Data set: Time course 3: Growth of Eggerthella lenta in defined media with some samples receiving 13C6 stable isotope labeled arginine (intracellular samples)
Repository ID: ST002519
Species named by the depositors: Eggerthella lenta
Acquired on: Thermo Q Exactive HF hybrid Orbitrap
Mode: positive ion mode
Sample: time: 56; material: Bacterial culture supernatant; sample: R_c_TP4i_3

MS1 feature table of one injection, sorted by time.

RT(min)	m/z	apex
5.45	214.978	1.0e5
5.45	213.207	8.7e4
5.45	198.196	8.1e4
5.45	254.223	6.8e4
5.45	336.803	4.8e4
5.45	173.128	3.8e4
5.45	159.973	3.7e4
5.46	241.228	5.4e4
5.46	214.204	4.9e4
5.46	87.044	4.5e4
5.46	276.897	4.0e4
5.47	142.086	3.5e5
5.47	214.030	2.5e5
5.47	182.976	9.9e4
5.47	182.978	8.5e4
5.47	217.098	6.3e4
5.47	134.081	5.9e4
5.47	432.823	3.9e4
5.48	76.076	2.5e5
5.48	194.118	3.9e4
5.48	126.055	3.7e4
5.48	196.158	1.5e5
5.50	228.105	2.5e5
5.50	214.116	1.2e5
5.50	60.058	1.2e5
5.50	195.994	4.7e4
5.50	87.093	3.9e4
5.51	214.057	5.9e4
5.51	606.370	5.0e4
5.51	195.186	4.8e4
5.51	227.220	4.3e4
5.51	214.047	3.7e4
5.52	110.060	8.0e4
5.52	121.065	7.9e4
5.52	158.035	4.8e4
5.52	271.178	4.6e4
5.52	133.097	4.0e4
5.52	128.082	3.7e4
5.52	197.129	3.6e4
5.54	144.113	4.1e4
5.55	293.191	9.6e4
5.55	209.946	5.8e4
5.55	158.019	4.8e4
5.55	118.070	4.0e4
5.56	141.952	8.3e4
5.56	84.045	5.4e4
5.56	304.892	3.6e4
5.57	231.103	5.3e4
5.58	76.039	6.7e4
5.58	213.975	5.3e4
5.58	182.999	3.9e4
5.59	214.032	3.2e5
5.59	90.091	2.9e5
5.59	198.177	2.6e5
5.59	434.781	1.1e5
5.59	97.040	4.6e4
5.59	180.150	4.0e4
5.60	148.043	1.6e5
5.60	146.118	1.6e5
5.60	214.119	1.2e5
5.60	197.168	8.0e4
5.60	208.170	4.2e4
5.61	151.097	4.0e4
5.62	214.149	2.7e5
5.62	89.507	1.2e5
5.62	214.054	7.8e4
5.62	214.129	6.5e4
5.62	196.219	5.5e4
5.62	218.091	4.9e4
5.62	628.383	4.3e4
5.62	160.116	4.0e4
5.62	117.110	3.8e4
5.62	178.159	3.8e4
5.64	60.058	1.2e5
5.64	158.024	1.0e5
5.64	214.044	6.7e4
5.64	97.971	4.7e4
5.64	154.123	3.9e4
5.64	94.065	3.8e4
5.65	214.133	7.3e4
5.65	196.120	7.0e4
5.65	277.860	5.6e4
5.65	650.396	3.9e4
5.65	184.134	3.8e4
5.66	60.064	4.3e5
5.66	131.095	1.1e5
5.66	197.168	8.6e4
5.66	209.092	4.3e4
5.67	231.130	6.5e4
5.67	256.101	6.3e4
5.67	99.014	6.1e4
5.67	405.824	4.0e4
5.67	106.050	3.9e4
5.67	213.968	3.7e4
5.69	60.045	5.1e5
5.69	214.067	2.2e5
5.69	214.123	7.3e4
5.69	196.150	4.3e4
5.69	237.233	4.0e4
5.69	562.845	3.8e4
5.70	214.109	4.0e5
5.70	104.107	2.3e5
5.70	196.187	7.4e4
5.70	196.222	6.9e4
5.70	584.358	6.9e4
5.70	158.081	4.6e4
5.71	279.182	1.5e5
5.71	135.121	5.6e4
5.71	294.173	4.9e4
5.71	209.946	4.8e4
5.71	78.042	4.5e4
5.72	231.130	6.0e4
5.73	214.034	3.3e5
5.73	215.105	1.1e5
5.73	198.196	8.5e4
5.73	196.184	8.1e4
5.73	182.994	7.5e4
5.73	196.120	6.9e4
5.73	213.207	6.3e4
5.73	213.975	5.5e4
5.73	562.344	5.2e4
5.73	111.020	4.7e4
5.73	606.872	4.4e4
5.73	350.145	4.1e4
5.74	196.161	2.2e5
5.74	74.099	1.8e5
5.74	217.129	9.2e4
5.74	234.115	7.1e4
5.74	112.051	4.0e4
5.76	241.204	4.2e5
5.76	196.156	8.2e4
5.77	214.064	1.2e5
5.79	74.060	2.9e5
5.79	196.152	6.6e4
5.80	214.126	7.3e4
5.80	159.027	4.3e4
5.80	584.858	3.9e4
5.82	214.150	2.3e5
5.82	233.122	6.3e4
5.82	182.995	5.4e4
5.82	106.050	4.1e4
5.82	152.071	3.8e4
5.83	60.045	5.5e5
5.83	98.512	5.4e5
5.83	73.076	3.7e5
5.83	96.081	3.9e4
5.84	72.081	6.1e5
5.84	198.177	2.6e5
5.84	214.144	2.0e5
5.84	214.052	1.0e5
5.84	214.977	8.1e4
5.84	213.208	8.0e4
5.84	214.122	7.6e4
5.84	200.074	4.9e4
5.84	99.014	4.1e4
5.84	132.066	3.8e4
5.85	214.059	1.1e5
5.85	606.872	4.2e4
5.85	196.145	3.7e4
5.86	107.070	9.1e4
5.87	92.037	4.0e5
5.87	214.031	3.0e5
5.87	231.103	6.0e4
5.87	343.212	5.1e4
5.87	358.207	4.7e4
5.87	188.107	3.7e4
5.87	272.143	3.6e4
5.88	371.316	3.9e4
5.89	214.112	2.1e5
5.89	150.058	1.2e5
5.89	213.213	1.2e5
5.89	196.152	7.7e4
5.89	198.196	7.2e4
5.89	313.144	5.8e4
5.89	178.036	5.2e4
5.89	214.211	5.0e4
5.89	562.344	4.0e4
5.89	310.168	3.8e4
5.90	142.123	9.6e4
5.90	197.168	8.9e4
5.90	235.119	4.7e4
5.90	112.051	4.4e4
5.90	91.042	3.7e4
5.92	142.004	1.8e5
5.92	217.098	7.9e4
5.92	158.020	4.9e4
5.93	196.159	1.9e5
5.93	314.181	7.3e4
5.93	161.092	5.9e4
5.93	354.769	4.0e4
5.94	198.177	2.4e5
5.94	130.159	1.2e5
5.94	214.126	6.9e4
5.94	324.184	4.7e4
5.95	74.108	9.3e4
5.96	214.148	3.5e5
5.96	215.103	1.1e5
5.96	60.058	1.1e5
5.96	152.047	7.8e4
5.96	184.181	7.7e4
5.96	196.220	7.4e4
5.96	154.109	5.5e4
5.96	172.119	5.0e4
5.97	226.192	5.0e4
5.97	225.205	4.3e4
5.98	197.168	8.0e4
5.98	258.127	7.3e4
5.98	214.135	5.5e4
5.99	196.180	2.0e5
5.99	215.105	1.2e5
5.99	198.195	8.7e4
5.99	226.090	7.9e4
5.99	198.195	7.6e4
5.99	223.054	5.0e4
5.99	213.967	4.2e4
5.99	160.031	3.8e4
6.00	60.058	1.1e5
6.00	77.037	8.6e4
6.00	214.211	4.8e4
6.00	218.091	4.7e4
6.02	271.311	3.9e4
6.02	214.070	3.1e5
6.02	231.130	6.9e4
6.03	198.177	2.5e5
6.03	265.177	9.0e4
6.04	73.076	3.9e5
6.04	60.058	1.2e5
6.04	254.223	6.1e4
6.04	214.046	5.2e4
6.05	90.091	9.9e4
6.05	78.042	4.5e4
6.05	213.868	4.0e4
6.07	198.177	2.3e5
6.07	214.151	1.9e5
6.07	105.954	8.8e4
6.07	224.128	2.2e5
6.07	214.971	1.6e5
6.07	213.213	1.4e5
6.07	240.207	8.0e4
6.09	214.977	9.0e4
6.09	213.208	7.8e4
6.09	214.040	5.9e4
6.10	217.098	6.9e4
6.10	241.228	4.0e4
6.11	77.039	6.2e5
6.11	214.130	5.8e4
6.12	214.213	3.8e4
6.12	210.185	3.8e4
6.13	242.176	7.4e4
6.14	362.759	2.6e5
6.14	196.180	1.9e5
6.14	198.196	7.5e4
6.14	214.136	4.9e4
6.14	78.042	4.5e4
6.15	214.144	2.1e5
6.15	256.851	1.6e5
6.15	336.568	6.3e4
6.15	196.118	4.6e4
6.16	72.081	6.0e5
6.16	384.773	4.2e5
6.16	351.244	1.7e5
6.16	140.090	6.0e4
6.16	158.019	4.7e4
6.16	504.348	3.7e4
6.17	98.071	1.4e5
6.17	526.362	8.6e4
6.18	196.156	8.7e4
6.18	441.332	3.8e4
6.19	143.959	1.2e5
6.19	231.130	6.4e4
6.19	239.149	4.2e4
6.20	233.122	4.8e4
6.21	214.116	1.5e5
6.21	61.053	7.6e4
6.21	445.636	3.9e4
6.22	198.177	1.9e5
6.22	158.165	1.4e5
6.23	199.157	2.5e5
6.23	239.139	1.8e5
6.23	485.359	9.5e4
6.23	197.167	7.1e4
6.24	70.065	4.0e5
6.24	170.093	8.4e4
6.24	93.074	7.0e4
6.24	76.039	6.5e4
6.24	196.187	6.0e4
6.24	78.042	4.7e4
6.25	135.102	3.9e4
6.25	143.090	3.6e4
6.26	214.126	8.4e4
6.26	207.113	6.8e4
6.27	72.081	6.2e5
6.27	225.123	1.4e5
6.27	196.221	6.8e4
6.27	228.232	4.0e4
6.28	73.076	3.8e5
6.28	214.030	3.1e5
6.28	214.144	2.3e5
6.28	196.156	8.1e4
6.28	74.084	7.6e4
6.28	195.123	7.5e4
6.28	196.118	6.7e4
6.28	196.152	6.6e4
6.29	198.177	2.6e5
6.29	196.161	2.0e5
6.29	214.122	8.8e4
6.29	200.074	6.6e4
6.29	231.103	5.5e4
6.29	214.212	4.5e4
6.30	196.184	7.8e4
6.30	119.086	6.1e4
6.30	214.205	5.0e4
6.30	208.170	4.7e4
6.31	77.039	6.1e5
6.31	213.213	1.3e5
6.33	125.071	1.1e5
6.33	215.104	1.1e5
6.33	197.168	7.9e4
6.33	154.134	6.7e4
6.33	167.129	4.6e4
6.33	215.036	4.3e4
6.35	214.109	2.9e5
6.35	214.064	1.4e5
6.35	214.055	7.9e4
6.35	197.129	4.1e4
6.35	159.027	3.8e4
6.35	213.974	4.7e4
6.36	210.185	3.7e4
6.37	97.969	5.6e5
6.37	88.076	2.2e5
6.37	196.180	1.8e5
6.37	136.097	9.5e4
6.37	270.155	6.3e4
6.37	214.210	4.3e4
6.37	215.151	3.7e4
6.37	298.186	3.7e4
6.39	128.118	5.1e5
6.39	60.045	3.2e5
6.39	60.064	2.0e5
6.39	126.103	1.4e5
6.39	173.129	1.3e5
6.39	180.150	4.2e4
6.40	87.094	5.5e4
6.40	233.122	5.4e4
6.40	231.130	5.3e4
6.41	196.152	6.5e4
6.41	213.207	5.9e4
6.41	606.370	4.0e4
6.41	320.884	3.8e4
6.43	127.087	8.2e4
6.44	196.184	6.5e4
6.44	198.196	6.1e4
6.44	241.228	5.5e4
6.44	89.107	3.6e4
6.45	102.128	4.0e5
6.45	88.076	2.5e5
6.45	218.154	5.8e4
6.45	64.016	5.3e4
6.45	214.134	5.1e4
6.45	78.042	4.2e4
6.46	92.037	2.9e5
6.46	106.086	2.1e5
6.46	145.170	2.0e5
6.46	196.162	2.0e5
6.46	170.027	1.5e5
6.46	89.071	3.9e4
6.47	101.107	4.9e5
6.47	60.045	2.6e5
6.47	214.067	1.9e5
6.47	197.168	6.9e4
6.48	209.128	4.3e4
6.49	60.056	2.6e5
6.49	180.102	1.7e5
6.50	60.056	2.7e5
6.51	60.045	2.6e5
6.51	88.095	1.9e5
6.51	118.069	5.4e4
6.51	209.946	4.8e4
6.52	70.065	4.2e5
6.52	117.139	1.1e5
6.52	214.119	9.6e4
6.52	74.060	9.0e4
6.52	214.064	9.0e4
6.52	74.108	7.9e4
6.52	87.094	6.4e4
6.52	156.150	6.4e4
6.52	195.123	5.8e4
6.52	159.149	5.8e4
6.52	168.920	4.3e4
6.52	157.097	3.9e4
6.52	228.232	3.8e4
6.53	146.118	1.0e5
6.54	214.123	8.3e4
6.54	196.155	8.2e4
6.54	87.095	4.3e4
6.55	193.930	5.2e4
6.56	102.128	3.3e5
6.56	214.112	1.9e5
6.56	76.076	1.3e5
6.56	133.927	4.3e4
